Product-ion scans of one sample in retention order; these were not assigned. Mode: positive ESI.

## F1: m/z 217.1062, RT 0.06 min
{"moz": [217.1049,176.9836,173.0803,155.0697,131.0013,130.9789,129.0699,111.1168,111.0441,101.0601,89.0600,83.0495,69.0704,55.0548], "intensity": [8945,2086,6826,7256,892,1038,956,5249,3782,1051,1624,1494,10000,826]}

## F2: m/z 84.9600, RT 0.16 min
{"moz": [67.0547,67.0172,56.9653], "intensity": [1503,1461,10000]}

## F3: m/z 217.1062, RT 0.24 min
{"moz": [217.1052,176.9840,173.0803,155.0698,149.0120,132.9942,131.0011,130.9790,111.1169,111.0440,101.0598,89.0601,83.0494,69.0704], "intensity": [9365,2189,7271,6997,1003,1176,941,1249,7021,4336,1152,1625,1473,10000]}

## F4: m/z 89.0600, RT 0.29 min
{"moz": [89.0599,72.0812,72.0449,61.0288,56.9653], "intensity": [1055,876,10000,2856,3083]}

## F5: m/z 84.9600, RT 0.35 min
{"moz": [84.9599,67.0546,67.0169,56.9654], "intensity": [4407,1327,784,10000]}

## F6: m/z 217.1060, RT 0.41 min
{"moz": [217.1048,176.9839,173.0803,158.9732,155.0697,132.9941,111.1168,111.0439,101.0598,89.0599,83.0496,69.0703,57.0705,55.0549], "intensity": [7983,1631,6768,441,6279,742,6655,3826,1035,1866,1216,10000,454,453]}

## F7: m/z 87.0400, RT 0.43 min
{"moz": [79.0182,70.0657,59.0497,56.9654], "intensity": [649,4309,3047,10000]}

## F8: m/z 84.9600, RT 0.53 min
{"moz": [84.9600,67.0547,67.0170,56.9655,53.8951], "intensity": [3864,1491,1198,10000,588]}

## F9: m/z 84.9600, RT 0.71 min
{"moz": [84.9600,67.0547,67.0171,57.0341,56.9655], "intensity": [3693,1661,1148,1070,10000]}

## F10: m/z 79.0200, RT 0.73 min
{"moz": [79.0217,67.5104,65.4682,63.9984,61.0111,56.9655,52.7814], "intensity": [10000,521,503,6602,1174,8374,511]}

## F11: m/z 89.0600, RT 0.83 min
{"moz": [89.0601,72.0814,72.0449,61.0289,56.9654], "intensity": [1143,1177,10000,2810,1107]}

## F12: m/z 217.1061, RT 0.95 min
{"moz": [217.1051,176.9846,173.0803,158.9735,155.0697,129.1274,129.0696,111.1168,111.0441,101.0599,89.0599,83.0495,69.0704,55.0550], "intensity": [8057,1414,6040,534,7207,888,553,6875,3206,536,1567,1208,10000,823]}

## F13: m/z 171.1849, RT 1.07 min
{"moz": [171.1849,149.0290,148.0266,131.0185,130.9660,130.0163,112.0061,103.0240,102.0219,88.9905,88.9528,84.9600,84.0116,69.0704], "intensity": [5142,1395,589,5732,518,10000,7144,938,1107,623,619,1387,972,622]}

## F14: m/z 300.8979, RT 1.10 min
{"moz": [259.9647,258.9634,250.0313,249.0300,241.9549,240.9521,236.9199,233.0183,232.0205,231.0194,218.9825,200.9736,190.9878,84.9600], "intensity": [1079,1514,2281,5635,1096,2367,1226,1439,4321,10000,3408,1148,2661,1241]}

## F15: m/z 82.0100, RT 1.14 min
{"moz": [80.0347,71.0296,62.0244,58.9984], "intensity": [2559,10000,463,1121]}

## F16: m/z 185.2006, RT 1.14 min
{"moz": [185.2005,163.0445,145.0340,143.9963,125.9859,117.9795,102.9702,99.9692,84.9600], "intensity": [8564,731,2305,451,2045,833,696,596,10000]}

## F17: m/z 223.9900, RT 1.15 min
{"moz": [200.0766,196.0561,177.0543,150.0262,149.0229], "intensity": [345,617,1044,1198,10000]}

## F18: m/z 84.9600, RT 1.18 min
{"moz": [84.9601,82.0141,80.0347,71.0295,56.9654], "intensity": [2803,447,306,944,10000]}

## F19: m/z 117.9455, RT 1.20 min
{"moz": [101.0251,100.0244,83.0147,82.0141,58.9984], "intensity": [597,10000,511,9922,463]}

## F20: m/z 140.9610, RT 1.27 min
{"moz": [118.0348,101.0251,100.0245,96.0445,83.0147,82.0142], "intensity": [1029,609,10000,422,513,8018]}

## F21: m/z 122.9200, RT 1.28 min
{"moz": [105.0034,100.0246,88.0234,87.9936,86.9930,82.0142,79.0183,69.9834,68.9827], "intensity": [3691,408,396,600,10000,436,856,335,5654]}

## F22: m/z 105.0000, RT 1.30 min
{"moz": [86.9930,85.0819,68.9825,61.0847,60.0814,58.0657], "intensity": [2217,367,2949,665,10000,480]}

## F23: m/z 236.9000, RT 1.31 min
{"moz": [218.9474,192.0894,177.0656,162.0423,150.0141,149.0107,133.0158,122.9243], "intensity": [605,2197,2020,9122,677,10000,715,760]}

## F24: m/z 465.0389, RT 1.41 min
{"moz": [381.0782,296.0646,236.9916,122.9243,104.1071], "intensity": [865,2440,2118,10000,4849]}

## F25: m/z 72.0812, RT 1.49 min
{"moz": [72.0813,57.0580,56.0581,56.0501,55.0549,53.0392], "intensity": [10000,2803,204,739,5210,240]}

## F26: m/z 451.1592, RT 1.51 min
{"moz": [268.1030,185.0666,184.0632,136.0614,104.1070], "intensity": [1158,420,10000,3596,1228]}

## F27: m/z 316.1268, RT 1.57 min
{"moz": [186.0580,185.0664,184.0633,134.0444,118.0862,104.1071,88.0396], "intensity": [1227,559,10000,657,308,2394,316]}

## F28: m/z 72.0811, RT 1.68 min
{"moz": [72.0812,57.0580,56.0500,55.0549,53.0391], "intensity": [10000,2467,656,5356,174]}

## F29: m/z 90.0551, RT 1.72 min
{"moz": [90.0551,72.0813,72.0449,61.0402,56.9655], "intensity": [4377,3743,347,10000,1910]}

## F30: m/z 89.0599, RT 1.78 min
{"moz": [72.0813,72.0449,61.0403,55.9792], "intensity": [9619,10000,8887,521]}

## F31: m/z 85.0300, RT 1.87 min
{"moz": [85.0288,67.0547,63.9303,57.0342,55.0185], "intensity": [10000,254,125,1381,162]}

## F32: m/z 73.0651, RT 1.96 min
{"moz": [73.0653,57.0338,56.0500,55.0548], "intensity": [10000,844,4895,4219]}

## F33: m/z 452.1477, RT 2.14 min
{"moz": [408.1571,223.0596,186.1050,185.0975,171.0224,166.0861,127.0318,120.0805,98.9842,60.0813], "intensity": [1257,818,2323,10000,424,374,1398,353,608,616]}

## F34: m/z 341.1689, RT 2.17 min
{"moz": [341.1683,295.1644,185.0915,161.0443,148.0597,130.0496,120.0808,118.0863,115.0393,102.0552,98.9845,97.0287,84.0446,70.0656], "intensity": [10000,714,4697,1510,2927,2656,2593,688,1379,662,1443,1186,2300,2927]}

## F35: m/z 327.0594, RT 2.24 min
{"moz": [201.0516,127.0152,98.9843], "intensity": [1158,6089,10000]}

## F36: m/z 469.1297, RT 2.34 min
{"moz": [270.0961,234.0759,227.1393,225.0863,224.0915,176.9923,145.0490,137.0448,127.0389,127.0151,116.0706,98.9843,97.0287,85.0286], "intensity": [760,372,434,1315,369,371,395,461,370,5605,416,10000,425,1700]}

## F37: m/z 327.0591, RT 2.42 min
{"moz": [201.0515,127.0151,98.9842], "intensity": [1257,6050,10000]}

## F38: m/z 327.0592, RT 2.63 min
{"moz": [201.0516,127.0152,98.9843], "intensity": [1006,5493,10000]}

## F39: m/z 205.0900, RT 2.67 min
{"moz": [189.0735,188.0699,159.0912,149.0228,146.0595,144.0801,141.0177,85.0288], "intensity": [734,10000,489,1343,3806,492,420,301]}

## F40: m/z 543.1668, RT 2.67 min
{"moz": [410.1741,344.0575,238.9782,201.0519,170.0418,152.0318,127.0152,98.9843], "intensity": [367,1483,315,2524,671,303,6802,10000]}

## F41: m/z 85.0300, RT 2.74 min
{"moz": [85.0288,67.0547,57.0341,56.9654,51.0451], "intensity": [10000,619,1829,812,235]}

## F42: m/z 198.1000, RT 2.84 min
{"moz": [181.0685,180.0649,152.0702,125.0594,124.0755,85.0287], "intensity": [601,10000,5586,312,1251,477]}

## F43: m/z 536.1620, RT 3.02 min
{"moz": [344.9764,299.0607,281.0504,239.0962,238.2537,189.9844,167.0551,149.0449,113.9386,98.9845,73.0471], "intensity": [1042,10000,3081,1153,806,779,936,3865,623,1124,799]}

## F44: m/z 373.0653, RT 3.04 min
{"moz": [285.1448,285.0106,281.2054,201.0520,183.2134,148.8203,127.0152,111.0437,98.9842,91.0577,73.0472], "intensity": [1479,948,830,1584,842,795,7183,776,10000,1125,3340]}

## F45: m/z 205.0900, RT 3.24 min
{"moz": [189.0737,188.0701,159.0914,149.0229,146.0596,144.0805], "intensity": [798,10000,539,1035,3613,458]}

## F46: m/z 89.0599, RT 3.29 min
{"moz": [89.0599,72.0811,72.0448,61.0291,56.9653], "intensity": [972,2305,10000,3806,720]}

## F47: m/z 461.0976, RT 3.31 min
{"moz": [359.0280,353.0909,313.0852,309.1016,291.6778,282.1090,281.1364,281.1068,156.9410,148.8163,73.0471,66.9767], "intensity": [706,3342,561,2490,456,493,561,10000,391,368,424,301]}

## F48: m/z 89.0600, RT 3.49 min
{"moz": [72.0813,72.0450,61.0291,56.9653], "intensity": [1613,10000,1749,901]}

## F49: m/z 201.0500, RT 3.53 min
{"moz": [127.0153,98.9844,85.0287,69.0340], "intensity": [3772,10000,316,695]}

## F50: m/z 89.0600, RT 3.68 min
{"moz": [89.0602,72.0813,72.0449,61.0290,56.9654], "intensity": [917,2468,10000,3628,911]}

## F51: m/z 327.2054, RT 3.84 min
{"moz": [327.2046,235.9280,98.9844], "intensity": [7397,320,10000]}

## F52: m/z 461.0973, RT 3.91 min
{"moz": [359.0312,353.0916,309.1028,281.1066,162.9299,127.9299,113.9396,103.9139,97.0285,72.0817,61.0450], "intensity": [634,2988,904,10000,630,456,634,558,1132,517,436]}

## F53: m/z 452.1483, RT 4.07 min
{"moz": [408.1566,375.1817,270.1881,262.7618,186.1051,185.0974,127.0322,113.9339,72.9196,66.0748], "intensity": [886,594,547,603,3469,10000,2189,484,457,431]}

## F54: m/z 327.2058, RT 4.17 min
{"moz": [327.2052,308.9017,294.1638,98.9843], "intensity": [9985,356,321,10000]}

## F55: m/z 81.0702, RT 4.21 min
{"moz": [81.0703,79.0546,53.0393], "intensity": [10000,7417,1460]}

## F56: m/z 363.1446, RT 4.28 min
{"moz": [340.9406,167.0697,152.0559,147.8194,140.0703,97.0673,69.0900], "intensity": [973,10000,7656,876,4216,754,619]}

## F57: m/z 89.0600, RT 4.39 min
{"moz": [89.0599,72.0813,72.0449,61.0290,56.9654], "intensity": [1324,1997,10000,2688,2029]}

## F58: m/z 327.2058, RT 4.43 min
{"moz": [327.2050,283.0294,103.0396,98.9844], "intensity": [10000,256,284,8491]}

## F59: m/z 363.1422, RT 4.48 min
{"moz": [185.0801,176.0691,168.8052,167.0697,152.0562,140.0699,129.1297,97.0287,66.0710], "intensity": [1052,709,646,10000,4941,854,713,621,529]}

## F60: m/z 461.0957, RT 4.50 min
{"moz": [359.0275,356.6590,353.0929,309.1026,281.1067,265.1448,170.8952,97.0286,73.0474], "intensity": [799,555,2935,2883,10000,901,557,929,546]}

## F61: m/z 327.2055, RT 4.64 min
{"moz": [327.2054,103.0393,98.9844], "intensity": [10000,206,5361]}

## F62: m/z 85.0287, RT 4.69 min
{"moz": [85.0288,67.0548,57.0341,56.9655,55.0184], "intensity": [10000,434,1133,2693,292]}

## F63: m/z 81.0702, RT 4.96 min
{"moz": [81.0703,79.0546,53.0391], "intensity": [10000,7065,2185]}

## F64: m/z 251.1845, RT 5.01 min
{"moz": [235.0000,233.1885,214.9171,204.9305,177.0542,150.0267,149.0229,138.0546,121.0719,120.0571,101.0594,98.9843,59.0498], "intensity": [355,463,465,327,384,313,10000,439,333,1345,481,2391,2852]}

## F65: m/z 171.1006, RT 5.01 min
{"moz": [171.0998,155.0334,153.0908,135.1166,125.0958,111.0806,109.1012,107.0857,99.0444,95.0858,93.0702,83.0861,69.0705,69.0340], "intensity": [6299,3792,4443,4075,4712,3987,4348,6543,4600,3501,4041,4050,10000,5820]}

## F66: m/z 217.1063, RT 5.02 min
{"moz": [217.1051,176.9840,173.0804,155.0699,129.1273,129.0699,111.1169,111.0440,101.0601,89.0600,83.0860,83.0496,69.0704,57.0705], "intensity": [8223,573,5854,6196,475,995,5366,3589,506,1156,445,1074,10000,1027]}

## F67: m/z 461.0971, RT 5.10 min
{"moz": [455.7562,359.0284,353.8960,353.0905,344.1572,309.1024,282.1119,281.1068,215.0950,214.2409,213.9007,149.0451,97.0287,73.0475], "intensity": [726,908,497,3530,495,2061,601,10000,471,425,421,646,466,484]}

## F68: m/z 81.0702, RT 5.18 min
{"moz": [81.0703,79.0547,56.9652,53.0393], "intensity": [10000,6807,407,1206]}

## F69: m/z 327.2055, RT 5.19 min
{"moz": [327.2053,308.8992,270.1476,243.0513,98.9844], "intensity": [10000,108,112,105,3279]}

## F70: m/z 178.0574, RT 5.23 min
{"moz": [161.0117,159.9458,151.0179,150.0264,149.0231,141.9582,133.0074,131.9739,113.9637,105.0337,87.0443,84.9600,73.0288,59.0499], "intensity": [483,716,359,7607,10000,911,631,358,2915,2184,446,426,463,1283]}

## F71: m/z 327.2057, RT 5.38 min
{"moz": [327.2047,270.1466,223.0524,98.9843], "intensity": [10000,115,106,3232]}

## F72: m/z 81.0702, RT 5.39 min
{"moz": [81.0703,79.0547,66.9629,56.9652,53.0392], "intensity": [10000,6982,577,834,1217]}

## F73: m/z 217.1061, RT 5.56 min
{"moz": [217.1050,176.9843,173.0803,155.0697,129.0700,111.1168,111.0441,101.0601,95.0861,89.0601,83.0497,71.0859,69.0704,55.0547], "intensity": [7168,520,6875,6704,1610,6187,3713,1011,466,1627,1368,435,10000,781]}

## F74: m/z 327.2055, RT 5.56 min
{"moz": [327.2047,174.9910,98.9843], "intensity": [10000,121,2908]}

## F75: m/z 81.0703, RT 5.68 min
{"moz": [81.0702,79.0546,53.0393], "intensity": [10000,5620,906]}

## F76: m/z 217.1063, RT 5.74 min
{"moz": [217.1053,199.0963,176.9847,173.0805,155.0697,132.9942,129.0702,111.1169,111.0441,101.0598,89.0600,83.0494,69.0704,55.0549], "intensity": [7959,780,1290,7471,7676,475,1154,6338,4126,1026,2008,1868,10000,867]}

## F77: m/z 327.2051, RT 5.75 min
{"moz": [327.2050,319.0193,291.6844,213.0911,204.0649,111.0914,98.9843,70.0654], "intensity": [10000,64,65,81,56,65,1874,77]}

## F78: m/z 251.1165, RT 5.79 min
{"moz": [251.1169,236.0931,234.9979,232.9269,223.1212,214.9163,177.0540,152.0459,149.0229,138.0542,120.0567,98.9840,81.0700,59.0498], "intensity": [9844,1276,348,818,481,839,423,378,10000,424,1472,992,358,2269]}

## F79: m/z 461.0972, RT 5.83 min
{"moz": [353.0913,328.8954,309.1011,291.6858,281.1069,204.2376,201.8363,76.0352], "intensity": [2656,706,3025,584,10000,594,558,512]}

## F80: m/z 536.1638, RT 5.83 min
{"moz": [344.9731,326.6882,325.7402,300.0597,299.0605,281.0518,269.1276,251.1174,223.0617,167.0557,149.0446,148.8208,91.0578,73.0472], "intensity": [1451,720,843,842,10000,3486,1648,982,946,1345,4575,862,622,1024]}

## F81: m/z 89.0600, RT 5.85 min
{"moz": [89.0600,72.0813,72.0449,61.0290,56.9653], "intensity": [965,1294,10000,3018,3401]}

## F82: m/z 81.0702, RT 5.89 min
{"moz": [81.0704,79.0547,71.0922,65.0392,53.0392], "intensity": [10000,6816,560,544,818]}

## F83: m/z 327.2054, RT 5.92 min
{"moz": [327.2049,301.0912,270.1476,213.0908,111.0916,98.9843,70.0655], "intensity": [10000,72,226,250,62,1813,95]}

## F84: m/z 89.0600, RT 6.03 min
{"moz": [89.0601,72.0812,72.0448,61.0290,56.9653], "intensity": [908,2174,10000,3740,792]}

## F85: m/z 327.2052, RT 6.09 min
{"moz": [327.2048,321.3229,270.1488,245.2980,139.9904,111.0916,98.9843,70.0654], "intensity": [10000,61,79,67,57,58,1704,59]}

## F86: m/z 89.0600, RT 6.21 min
{"moz": [72.0813,72.0449,61.0289,56.9654], "intensity": [1384,10000,3633,782]}

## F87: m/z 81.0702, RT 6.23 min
{"moz": [81.0702,79.0546,53.0394], "intensity": [10000,6885,1301]}

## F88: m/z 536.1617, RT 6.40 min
{"moz": [344.9742,309.1262,299.0613,281.0510,269.1276,251.1182,167.0557,149.0451,128.9991,73.0472,58.0627], "intensity": [1531,836,6729,3616,10000,3789,1241,5161,702,701,539]}

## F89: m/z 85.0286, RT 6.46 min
{"moz": [85.0287,67.0546,67.0170,57.0340,56.9655], "intensity": [10000,326,583,704,4038]}

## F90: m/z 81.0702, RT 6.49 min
{"moz": [81.0703,79.0546,56.9654,53.0393], "intensity": [10000,8232,660,1064]}

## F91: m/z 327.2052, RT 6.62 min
{"moz": [327.2050,270.1477,98.9843,70.0656], "intensity": [10000,112,2695,82]}

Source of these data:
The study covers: Bacteria, Fungi
MS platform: Q Exactive Plus
Setting: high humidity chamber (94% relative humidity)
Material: building material coupon swab
Project: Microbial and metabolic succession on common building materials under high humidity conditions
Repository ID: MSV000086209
